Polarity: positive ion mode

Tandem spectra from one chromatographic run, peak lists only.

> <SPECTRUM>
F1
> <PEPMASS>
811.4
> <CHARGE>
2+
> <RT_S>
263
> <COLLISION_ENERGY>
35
No.;mz;Rel. Int.
1;736.7;1000
2;680.2;506
3;737.5;326
4;788.4;234
5;681.0;152
6;1164.6;131
7;1165.6;128
8;666.5;127
9;793.7;114
10;722.9;99
11;728.1;75
12;1065.6;58
13;665.8;58
14;1166.5;57
$$$$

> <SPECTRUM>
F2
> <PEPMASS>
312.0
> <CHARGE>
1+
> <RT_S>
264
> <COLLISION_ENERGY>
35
No.;mz;Rel. Int.
1;284.0;1000
2;246.0;556
3;270.0;534
4;248.1;294
5;204.0;207
6;247.1;136
7;283.1;101
8;206.0;84
9;211.2;68
10;210.2;53
11;177.0;51
12;245.4;42
13;179.1;35
14;242.1;34
$$$$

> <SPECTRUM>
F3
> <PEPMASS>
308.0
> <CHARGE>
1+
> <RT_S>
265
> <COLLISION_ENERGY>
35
No.;mz;Rel. Int.
1;280.0;1000
2;244.1;873
3;265.9;584
4;202.0;297
5;245.1;161
6;209.1;86
7;175.0;86
8;208.1;67
9;238.1;40
10;180.1;30
$$$$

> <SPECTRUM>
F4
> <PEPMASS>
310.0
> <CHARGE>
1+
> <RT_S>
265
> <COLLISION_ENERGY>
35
No.;mz;Rel. Int.
1;282.1;1000
2;246.0;618
3;268.0;576
4;244.1;320
5;204.1;186
6;202.1;88
7;247.1;78
8;177.0;65
9;245.1;59
10;209.1;57
11;208.1;40
12;180.2;33
$$$$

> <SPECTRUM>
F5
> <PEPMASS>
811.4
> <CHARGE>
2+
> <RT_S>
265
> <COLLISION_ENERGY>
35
No.;mz;Rel. Int.
1;736.6;1000
2;680.1;559
3;737.4;294
4;1165.5;182
5;788.4;178
6;1164.5;163
7;681.0;155
8;666.2;138
9;793.5;111
10;722.7;107
11;1065.5;68
12;789.1;67
13;787.8;65
14;1221.8;62
$$$$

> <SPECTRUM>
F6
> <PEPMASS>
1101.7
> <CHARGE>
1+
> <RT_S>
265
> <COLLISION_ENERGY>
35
No.;mz;Rel. Int.
1;665.3;1000
2;1083.7;276
3;647.3;270
4;1043.3;189
5;485.3;165
6;607.3;94
7;892.5;78
8;891.4;72
9;486.3;64
10;339.2;63
11;970.5;44
12;988.5;40
13;745.3;36
14;391.4;35
$$$$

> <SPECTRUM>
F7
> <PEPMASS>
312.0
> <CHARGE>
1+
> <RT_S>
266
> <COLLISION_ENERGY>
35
No.;mz;Rel. Int.
1;284.0;1000
2;269.9;587
3;246.0;571
4;248.0;361
5;204.0;203
6;247.1;106
7;206.1;93
8;283.4;81
9;211.2;71
10;210.2;57
11;177.1;50
12;209.1;37
13;226.9;31
$$$$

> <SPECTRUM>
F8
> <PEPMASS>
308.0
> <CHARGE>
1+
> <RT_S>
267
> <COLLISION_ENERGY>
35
No.;mz;Rel. Int.
1;280.0;1000
2;244.1;901
3;266.0;615
4;202.0;322
5;245.1;111
6;209.1;88
7;175.1;87
8;208.2;69
9;180.2;38
$$$$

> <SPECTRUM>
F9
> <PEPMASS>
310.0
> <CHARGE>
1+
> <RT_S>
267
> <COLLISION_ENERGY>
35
No.;mz;Rel. Int.
1;282.0;1000
2;246.1;544
3;268.0;480
4;244.0;219
5;204.0;177
6;209.2;75
7;247.1;71
8;245.2;68
9;202.1;65
10;211.0;51
11;177.1;49
12;208.2;34
$$$$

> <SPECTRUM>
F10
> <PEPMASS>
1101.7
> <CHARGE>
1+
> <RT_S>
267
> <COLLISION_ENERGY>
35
No.;mz;Rel. Int.
1;665.3;1000
2;1083.6;307
3;647.4;300
4;1043.4;214
5;485.3;169
6;607.3;105
7;891.4;90
8;339.3;66
9;504.3;57
10;970.6;57
11;486.3;53
12;632.3;41
13;988.4;40
14;892.4;38
$$$$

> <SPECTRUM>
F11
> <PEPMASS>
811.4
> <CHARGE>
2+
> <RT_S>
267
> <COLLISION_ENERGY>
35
No.;mz;Rel. Int.
1;736.7;1000
2;680.6;309
3;679.9;260
4;737.4;235
5;788.4;215
6;1165.5;144
7;666.1;134
8;1164.5;125
9;723.1;112
10;793.5;84
11;1065.4;61
12;1222.5;55
13;1221.6;54
14;1066.4;48
$$$$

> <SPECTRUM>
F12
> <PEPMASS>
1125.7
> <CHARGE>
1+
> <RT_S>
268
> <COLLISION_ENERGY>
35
No.;mz;Rel. Int.
1;1067.6;1000
2;1066.6;687
3;1107.7;259
4;1106.7;158
5;995.9;63
6;996.8;55
7;1097.8;41
8;1039.7;30
$$$$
